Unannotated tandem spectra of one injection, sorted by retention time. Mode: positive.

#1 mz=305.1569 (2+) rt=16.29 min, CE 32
strong (>30%): 202.8735 218.8683 220.8841 305.1599
medium (5-30%): 201.8661 203.8792 219.8745 242.9054 290.9633 308.9734

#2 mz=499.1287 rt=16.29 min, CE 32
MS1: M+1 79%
strong (>30%): 499.1270
medium (5-30%): 80.9477 181.0306 184.0757 201.8393 373.2122

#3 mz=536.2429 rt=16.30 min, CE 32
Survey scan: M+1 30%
strong (>30%): 213.9562 269.9820
medium (5-30%): 195.9457 226.9411 251.9714 339.2523
weak (<5%): 270.0427 302.7883 480.2162 493.2086

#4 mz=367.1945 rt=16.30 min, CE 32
strong (>30%): 367.1905
medium (5-30%): 56.9650
weak (<5%): 71.9516 98.9755 105.0011 123.0110 197.0487 209.0486 249.0770 338.9260

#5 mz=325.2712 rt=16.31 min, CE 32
strong (>30%): 325.2720
medium (5-30%): 202.8732 218.8677 220.8838 290.9635 296.9537 308.9739 314.9615
weak (<5%): 203.8799 278.9394

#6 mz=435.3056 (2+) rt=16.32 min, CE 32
strong (>30%): 184.0734 425.8017
medium (5-30%): 86.0965 256.0031 264.2687 265.2711 426.3027 426.7999
weak (<5%): 125.0000 259.0003

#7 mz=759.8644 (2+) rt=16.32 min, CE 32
strong (>30%): 184.0736 439.9153 598.8912 599.8918
medium (5-30%): 405.8729 435.9207 453.9236 596.8990 757.8647 920.8444

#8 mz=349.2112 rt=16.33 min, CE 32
strong (>30%): 218.8902 272.9824 302.9415 320.9547
medium (5-30%): 62.9107 108.1363 139.0145 149.0203 200.8783 216.8737

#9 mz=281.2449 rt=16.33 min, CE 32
strong (>30%): 165.0905 180.8880 208.8842 226.8940 238.8933 250.1802 281.2468
medium (5-30%): 83.0852 95.0856 263.2343

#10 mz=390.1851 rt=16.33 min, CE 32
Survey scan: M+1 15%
strong (>30%): 55.9346 68.0389 69.0697 80.9485

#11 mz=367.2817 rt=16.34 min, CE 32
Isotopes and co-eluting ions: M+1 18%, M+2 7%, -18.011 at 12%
strong (>30%): 335.1669 367.2849
medium (5-30%): 333.1518
weak (<5%): 72.9371 303.2216 320.9168 331.1343 335.2582 336.1689 338.9305

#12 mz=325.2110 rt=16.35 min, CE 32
strong (>30%): 202.8730 218.8672 220.8841 296.9522 308.9724 325.2107
medium (5-30%): 80.9483 278.9410 290.9621 314.9621

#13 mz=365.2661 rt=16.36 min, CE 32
strong (>30%): 218.8682 336.9308
medium (5-30%): 200.8569 202.8743 203.8777 218.9115 220.8824 318.9234 333.1654 337.9321

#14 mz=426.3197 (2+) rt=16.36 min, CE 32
strong (>30%): 184.0734 417.3132 426.3173
medium (5-30%): 86.0963 162.9480 180.9569 198.9680 256.0019 264.2679 417.8167

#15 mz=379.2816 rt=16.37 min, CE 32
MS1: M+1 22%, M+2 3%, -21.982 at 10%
strong (>30%): 379.2816

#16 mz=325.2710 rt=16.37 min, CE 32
strong (>30%): 325.2719
medium (5-30%): 202.8735 218.8678 220.8844 296.9537
weak (<5%): 67.9350 278.9408 290.9613 308.9736 314.9634

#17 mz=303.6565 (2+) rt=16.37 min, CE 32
strong (>30%): 104.1069 184.0730 240.0995
medium (5-30%): 86.0966 125.0007 216.8766 218.8908 256.0203 275.8552 314.0312

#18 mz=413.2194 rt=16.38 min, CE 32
strong (>30%): 413.2230
medium (5-30%): 131.0002 166.9842 181.0531 189.0086 231.0153 245.0314 259.0474 273.0635 301.1479

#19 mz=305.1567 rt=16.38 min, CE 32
strong (>30%): 218.8679 220.8840 305.1584
medium (5-30%): 67.9350 201.8655 202.8735 203.8805 219.8748 234.8990 290.9624

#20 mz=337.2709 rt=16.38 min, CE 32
strong (>30%): 202.8734 218.8674 220.8831 290.9641 308.9798 335.1677 337.2701
medium (5-30%): 189.0058 203.8803 219.8737

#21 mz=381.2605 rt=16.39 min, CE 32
strong (>30%): 100.1117 312.7119

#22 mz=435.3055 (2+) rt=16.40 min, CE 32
strong (>30%): 184.0735 425.8019
medium (5-30%): 86.0965 124.9993 256.0011 264.2679 265.2711 426.3021 426.8006
weak (<5%): 668.5353

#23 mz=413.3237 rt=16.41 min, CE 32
strong (>30%): 189.0137 231.0158 245.0319 259.0477 301.1430
medium (5-30%): 131.0005 171.0025 203.0205 273.0663 287.0802

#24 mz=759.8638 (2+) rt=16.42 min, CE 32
strong (>30%): 184.0735 439.9152 598.8908 599.8935
medium (5-30%): 405.8746 435.9219 453.9306 596.8980 757.8699 920.8335

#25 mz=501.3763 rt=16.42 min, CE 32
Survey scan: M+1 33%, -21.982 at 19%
strong (>30%): 501.3787
weak (<5%): 50.0046 55.7050 80.9473 101.1979 125.3351

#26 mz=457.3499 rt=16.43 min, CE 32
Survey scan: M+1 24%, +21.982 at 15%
strong (>30%): 457.3549
weak (<5%): 80.9475 135.0065 325.8683 337.1782

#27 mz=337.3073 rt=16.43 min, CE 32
strong (>30%): 202.8736 218.8674 220.8840 290.9661 308.9771
medium (5-30%): 67.9351 201.8654 219.8733 242.9066 258.8639

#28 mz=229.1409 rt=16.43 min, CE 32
strong (>30%): 136.9539 166.9474 182.9390 184.9571 185.0290 186.9362 196.9574 214.9690 215.0415 218.8672

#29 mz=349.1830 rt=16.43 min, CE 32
strong (>30%): 349.1816
medium (5-30%): 272.9803
weak (<5%): 80.9483 95.0845 139.0152 200.8770 216.8716 218.8879 302.9460 320.9600

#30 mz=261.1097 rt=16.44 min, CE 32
strong (>30%): 202.8709 214.9354 217.0382 218.8690 220.8789 247.0491
medium (5-30%): 102.9472

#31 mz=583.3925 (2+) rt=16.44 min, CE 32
strong (>30%): 583.3937
medium (5-30%): 1143.7902
weak (<5%): 92.3795 119.0388 155.0112 242.7205 341.3077 625.9274 716.6485 1144.8027

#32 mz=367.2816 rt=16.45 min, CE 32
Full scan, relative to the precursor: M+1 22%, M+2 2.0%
strong (>30%): 367.2817
weak (<5%): 100.9511

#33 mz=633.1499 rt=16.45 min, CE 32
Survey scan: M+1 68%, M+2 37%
strong (>30%): 633.1499
weak (<5%): 80.9479 216.7511 264.2657 321.2325 602.5406

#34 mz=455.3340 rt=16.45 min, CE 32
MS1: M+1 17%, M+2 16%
strong (>30%): 455.3352
weak (<5%): 80.9479 203.8818 314.3291 330.2404 441.9130

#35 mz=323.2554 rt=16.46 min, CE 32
strong (>30%): 72.9370 190.8728 208.8834 308.9349
medium (5-30%): 84.9379 191.8803 206.8679 218.8664 224.8781 290.9212

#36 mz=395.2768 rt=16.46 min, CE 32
strong (>30%): 395.2802
weak (<5%): 80.9481 218.8662 251.3059

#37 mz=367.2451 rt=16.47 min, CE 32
strong (>30%): 80.9479 335.1767 338.9368

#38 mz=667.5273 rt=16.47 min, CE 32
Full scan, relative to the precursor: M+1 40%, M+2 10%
strong (>30%): 667.5280
weak (<5%): 166.8647 166.8990 270.2802 302.7902 313.2745 355.2626 389.3047 411.2878

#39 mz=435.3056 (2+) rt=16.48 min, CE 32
strong (>30%): 184.0735 425.8007
medium (5-30%): 86.0967 125.0001 256.0031 259.0050 264.2688 265.2723 426.2983 426.7993

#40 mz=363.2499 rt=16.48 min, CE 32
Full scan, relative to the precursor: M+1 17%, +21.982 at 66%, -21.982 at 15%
strong (>30%): 57.0701 139.0004 149.0241 218.8697 251.1271 334.9329
medium (5-30%): 216.8752

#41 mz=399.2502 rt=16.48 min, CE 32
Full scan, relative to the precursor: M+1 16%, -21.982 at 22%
strong (>30%): 80.9493 82.9460 189.0466

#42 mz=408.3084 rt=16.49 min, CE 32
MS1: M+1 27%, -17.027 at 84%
strong (>30%): 58.6839 80.9483 81.0183 90.4593 138.7269

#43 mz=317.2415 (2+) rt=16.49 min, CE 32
strong (>30%): 88.0757 106.0862
medium (5-30%): 57.0700 71.0853 107.0897 200.8801 216.8768 218.8896 299.3183 320.9606

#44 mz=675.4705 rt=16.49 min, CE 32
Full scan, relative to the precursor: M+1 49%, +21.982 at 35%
strong (>30%): 80.9479
medium (5-30%): 617.5214
weak (<5%): 62.0140 82.9453 184.0729 269.8937 310.1127

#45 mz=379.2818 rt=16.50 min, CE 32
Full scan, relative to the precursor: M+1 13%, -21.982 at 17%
strong (>30%): 379.2863
medium (5-30%): 302.7904 347.1658 350.4038
weak (<5%): 192.9188 314.8139

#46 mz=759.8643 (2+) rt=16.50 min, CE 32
strong (>30%): 184.0734 598.8904
medium (5-30%): 185.0770 405.8748 439.9153 453.9270 596.8979 599.8920 757.8628 920.8382

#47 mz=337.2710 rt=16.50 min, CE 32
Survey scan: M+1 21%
strong (>30%): 337.2710
medium (5-30%): 202.8730 218.8674 220.8839 290.9643 308.9782
weak (<5%): 201.8649 219.8735 242.9051 308.9030

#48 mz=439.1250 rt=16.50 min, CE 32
strong (>30%): 439.1223
medium (5-30%): 184.0727

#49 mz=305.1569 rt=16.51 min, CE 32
strong (>30%): 218.8682 220.8840 305.1588
medium (5-30%): 67.9351 201.8649 202.8735 203.8809 219.8757 234.8987 290.9622

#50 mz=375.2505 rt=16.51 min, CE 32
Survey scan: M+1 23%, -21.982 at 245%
strong (>30%): 375.2482
medium (5-30%): 248.9112 311.1704 329.1766
weak (<5%): 80.0411 141.1845 309.1534

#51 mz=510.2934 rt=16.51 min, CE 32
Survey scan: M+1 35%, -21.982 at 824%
strong (>30%): 167.9800 449.2394 510.2932
medium (5-30%): 104.1072 124.9380
weak (<5%): 61.0868 62.9824 64.0194 252.0614

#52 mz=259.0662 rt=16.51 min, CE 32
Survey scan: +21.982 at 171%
strong (>30%): 185.0293 215.0404 245.0508
medium (5-30%): 167.0197 197.0311 201.0240 215.0869 218.8680 219.8757 227.0497

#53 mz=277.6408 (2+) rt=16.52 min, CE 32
strong (>30%): 72.9371 208.8834 235.1690
medium (5-30%): 57.0702 149.9862 179.1072 190.8730 191.8809 206.8695 224.8796

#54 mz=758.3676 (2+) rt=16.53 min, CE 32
strong (>30%): 184.0735
medium (5-30%): 125.0001 337.2728 338.2769 439.9138 596.8974 598.8917 599.8915 612.8964 916.8516

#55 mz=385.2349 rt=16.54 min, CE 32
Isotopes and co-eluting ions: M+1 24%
strong (>30%): 385.2315
medium (5-30%): 181.0704 287.1219
weak (<5%): 80.9476 95.0847 100.1115 163.0601 266.9825 299.0624 319.1417

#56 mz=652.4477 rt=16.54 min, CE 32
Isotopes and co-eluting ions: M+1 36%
strong (>30%): 340.1808
medium (5-30%): 149.9716 171.9933 186.0103 190.0048 270.2791 313.2729 332.1802 358.1888 388.2022

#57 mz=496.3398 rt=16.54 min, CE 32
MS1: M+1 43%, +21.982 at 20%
strong (>30%): 104.1075 184.0738 355.3225 453.8970 496.3466
medium (5-30%): 80.9478 86.0967 315.8101 454.8935 467.8965

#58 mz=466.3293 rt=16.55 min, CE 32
strong (>30%): 294.3156 312.3261 466.3237
medium (5-30%): 84.0805 392.2946 448.3191
weak (<5%): 80.9484 244.9761 255.9463 302.7457

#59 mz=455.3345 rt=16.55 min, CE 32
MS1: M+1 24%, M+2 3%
strong (>30%): 455.3343
weak (<5%): 50.5894 50.5954 113.8437

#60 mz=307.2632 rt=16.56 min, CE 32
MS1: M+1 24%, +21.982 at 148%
strong (>30%): 67.0544 81.0700 95.0857 109.1012
medium (5-30%): 121.1018 123.1167 202.8761 218.8687 220.8839 222.8851

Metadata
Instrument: Thermo Q Exactive HF-X Orbitrap
Sample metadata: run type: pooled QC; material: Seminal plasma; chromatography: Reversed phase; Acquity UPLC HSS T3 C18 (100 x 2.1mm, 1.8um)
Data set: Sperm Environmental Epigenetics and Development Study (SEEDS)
